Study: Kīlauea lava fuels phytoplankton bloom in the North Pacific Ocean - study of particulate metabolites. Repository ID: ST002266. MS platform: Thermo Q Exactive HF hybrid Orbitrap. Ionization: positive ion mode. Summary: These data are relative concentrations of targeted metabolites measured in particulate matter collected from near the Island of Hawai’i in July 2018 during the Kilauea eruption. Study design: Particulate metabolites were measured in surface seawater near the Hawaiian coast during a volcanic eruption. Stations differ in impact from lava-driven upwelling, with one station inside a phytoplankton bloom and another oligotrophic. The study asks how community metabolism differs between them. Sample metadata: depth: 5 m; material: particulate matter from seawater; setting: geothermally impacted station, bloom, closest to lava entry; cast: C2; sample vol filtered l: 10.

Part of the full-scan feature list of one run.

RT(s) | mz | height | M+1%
260 | 165.0702 | 5.7e4 | -
260 | 90.5074 | 4.6e4 | -
260 | 145.0041 | 4.2e4 | -
260 | 97.9692 | 4.2e4 | -
260 | 354.0331 | 3.9e4 | -
261 | 171.9929 | 8.1e5 | 3
261 | 200.9912 | 7.2e4 | -
261 | 141.9834 | 7.0e4 | -
261 | 116.1436 | 6.6e4 | -
261 | 181.9882 | 6.3e4 | -
261 | 567.3736 | 6.0e4 | -
261 | 181.0717 | 4.1e4 | -
261 | 111.5220 | 6.0e4 | -
262 | 156.9906 | 2.7e5 | -
262 | 111.5379 | 4.9e4 | -
262 | 111.0205 | 6.9e5 | -
262 | 137.0597 | 4.6e4 | -
263 | 111.5220 | 5.2e4 | -
264 | 144.9682 | 5.9e4 | -
264 | 99.0140 | 5.8e4 | -
264 | 222.5895 | 6.1e4 | -
265 | 123.0456 | 5.8e4 | -
265 | 149.9404 | 5.2e4 | -
265 | 94.5465 | 1.5e5 | -
266 | 276.1230 | 1.4e5 | -
266 | 179.1066 | 4.1e4 | -
267 | 589.3560 | 5.2e5 | 34
267 | 612.4318 | 3.5e5 | 33
267 | 641.2978 | 1.3e5 | 29
267 | 431.3004 | 7.7e4 | -
267 | 531.3530 | 7.7e4 | -
267 | 651.3266 | 6.4e4 | -
267 | 111.5221 | 6.0e4 | -
267 | 157.0858 | 5.2e4 | -
267 | 303.1640 | 7.8e5 | 28
267 | 549.3635 | 1.7e5 | 40
267 | 311.1501 | 1.6e5 | 28
267 | 295.1752 | 1.3e5 | 33
267 | 99.0138 | 4.4e4 | -
267 | 212.0740 | 1.6e5 | -
